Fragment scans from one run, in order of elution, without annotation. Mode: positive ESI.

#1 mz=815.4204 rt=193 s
over 40%: m/z 258.1052 357.1754 371.1929 470.2597 541.2925 815.4282
10 to 40%: m/z 383.1873 442.2438 471.2656 523.2797

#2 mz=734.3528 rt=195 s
over 40%: m/z 242.1127 314.0980 379.1219 397.1314 415.1442 468.1710 486.1816 504.1926 617.2744
10 to 40%: m/z 171.0773

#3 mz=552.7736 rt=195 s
over 40%: m/z 129.1020 157.0961 157.1307 175.1176 185.1282 187.1439 197.1276 205.0974 215.1398
10 to 40%: m/z 136.0745

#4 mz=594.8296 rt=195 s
over 40%: m/z 114.0555 129.1015 131.0804 141.0662 171.0747 175.1170 185.0923 187.1412 473.3173 594.8345

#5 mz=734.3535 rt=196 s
over 40%: m/z 242.1108 245.0788 397.1338 415.1427 468.1671 486.1777 487.1833 504.1879 617.2766 734.3575

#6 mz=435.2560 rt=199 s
over 40%: m/z 129.1015 185.1630 199.1069 204.1328 227.1001 318.1741
10 to 40%: m/z 110.0720 215.1377 301.1467 431.2607

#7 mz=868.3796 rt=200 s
over 40%: m/z 185.0901 189.1220 213.0857 244.0934 284.1234 326.1677 413.1625 528.1906 545.2153 844.3639

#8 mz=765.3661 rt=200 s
over 40%: m/z 765.3698
10 to 40%: m/z 110.0709 167.0903 175.1172 337.1986 365.1921 651.8118 708.8356 756.3772 757.3557

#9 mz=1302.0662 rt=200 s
over 40%: m/z 213.0850 326.1711 844.3621 845.3663 1302.0641
10 to 40%: m/z 244.0905 727.2915 846.3916 972.4352 1243.5342

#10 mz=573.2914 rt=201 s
over 40%: m/z 201.1224 229.1164
10 to 40%: m/z 202.1269 358.1597 461.2451
up to 10%: m/z 138.0903 158.0889 175.1194 183.1120 340.1502

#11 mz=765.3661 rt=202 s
over 40%: m/z 765.3663
10 to 40%: m/z 110.0712 129.1012 195.0853 337.1970 365.1918 422.2039 488.2852 533.2316 652.3020

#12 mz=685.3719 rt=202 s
over 40%: m/z 201.1193 622.0272 623.0192
10 to 40%: m/z 169.0931 200.1031 243.1101 339.1628 467.2180 469.2058 530.2908

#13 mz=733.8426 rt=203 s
over 40%: m/z 316.1111 387.1487
10 to 40%: m/z 227.0671 245.0757 248.1585 288.1191 317.1139 349.2077 388.1526
up to 10%: m/z 187.0694

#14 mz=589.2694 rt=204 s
over 40%: m/z 157.1329 185.1270
10 to 40%: m/z 129.1038 147.1111 158.1359 185.1623 272.1703
up to 10%: m/z 200.1391 202.0809 316.1266

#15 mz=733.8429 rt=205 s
over 40%: m/z 227.0654 316.1126 387.1492
10 to 40%: m/z 129.0976 245.0768 288.1202 317.1140 349.2043 644.0063 731.3711

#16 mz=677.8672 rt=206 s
over 40%: m/z 157.1330 185.1270 186.0868 513.2281
10 to 40%: m/z 147.1122 260.1948 300.1323 313.1490 359.2602 612.2938

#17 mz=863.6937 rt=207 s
over 40%: m/z 189.1229 213.0843 244.0903 413.1656 454.2313 528.1879 656.2469 670.7750 679.7729 844.3637

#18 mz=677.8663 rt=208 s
over 40%: m/z 157.1328 185.1255 186.0864
10 to 40%: m/z 129.1005 147.1122 259.1754 299.1684 370.2062 484.2518 513.2281

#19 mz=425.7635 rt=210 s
over 40%: m/z 110.0705 120.0813 129.1009 175.1207
10 to 40%: m/z 136.0741 147.1098 201.1219 202.1245 223.1547 242.1489

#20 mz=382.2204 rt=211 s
over 40%: m/z 110.0711 120.0793 129.1036 130.0847
10 to 40%: m/z 140.0699 158.0914 175.1193 226.1233 227.1002 272.1665

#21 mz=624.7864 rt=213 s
over 40%: m/z 622.0284
10 to 40%: m/z 540.0048 623.0294
up to 10%: m/z 477.9875 558.0160

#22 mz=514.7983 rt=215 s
over 40%: m/z 120.0795 129.1010 130.0880 143.1169 173.1301 201.1201 215.1386 244.1655 441.2704 514.7996

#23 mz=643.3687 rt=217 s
over 40%: m/z 110.0699 136.0735 187.1031 213.1201 227.1770 230.1121 369.2491 405.2091 512.2476 602.0222

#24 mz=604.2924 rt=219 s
over 40%: m/z 157.1330 185.1283
10 to 40%: m/z 110.0687 129.1019 136.0752 185.1628 215.1396 250.1215 284.1942 438.1801

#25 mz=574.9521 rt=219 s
over 40%: m/z 120.0803 129.1010 136.0747 175.1169 215.1388 219.1462 247.1096 288.1994 545.3003 546.3018

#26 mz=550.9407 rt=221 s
over 40%: m/z 129.1012 175.1177 199.1795 231.0975 240.0982 244.1646 325.1873
10 to 40%: m/z 120.0801 183.1481 227.1739

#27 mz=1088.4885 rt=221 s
over 40%: m/z 1088.4855
10 to 40%: m/z 129.0974 530.1922 570.2743 732.3220 733.2874 733.3317 869.8790 886.3743 1070.4619

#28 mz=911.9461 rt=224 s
over 40%: m/z 316.1128 387.1504 911.9487
10 to 40%: m/z 227.0649 245.0752 260.1963 288.1172 317.1148 388.1507 486.2178

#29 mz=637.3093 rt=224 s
over 40%: m/z 129.1015
10 to 40%: m/z 147.1117 185.0925 209.0934 213.0861 226.1165 244.1279 258.1402 344.1284 362.2435

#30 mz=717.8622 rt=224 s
over 40%: m/z 186.0859 568.7798
10 to 40%: m/z 169.0594 187.0943 226.1199 254.1513 299.1709 335.1919 450.2206 569.2823

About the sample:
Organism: Mus musculus
Mass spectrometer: maXis
Study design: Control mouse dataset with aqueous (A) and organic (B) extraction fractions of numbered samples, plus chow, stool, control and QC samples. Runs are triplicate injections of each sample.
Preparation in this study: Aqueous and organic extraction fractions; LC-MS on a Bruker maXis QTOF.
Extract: aqueous
Study: Mouse dataset
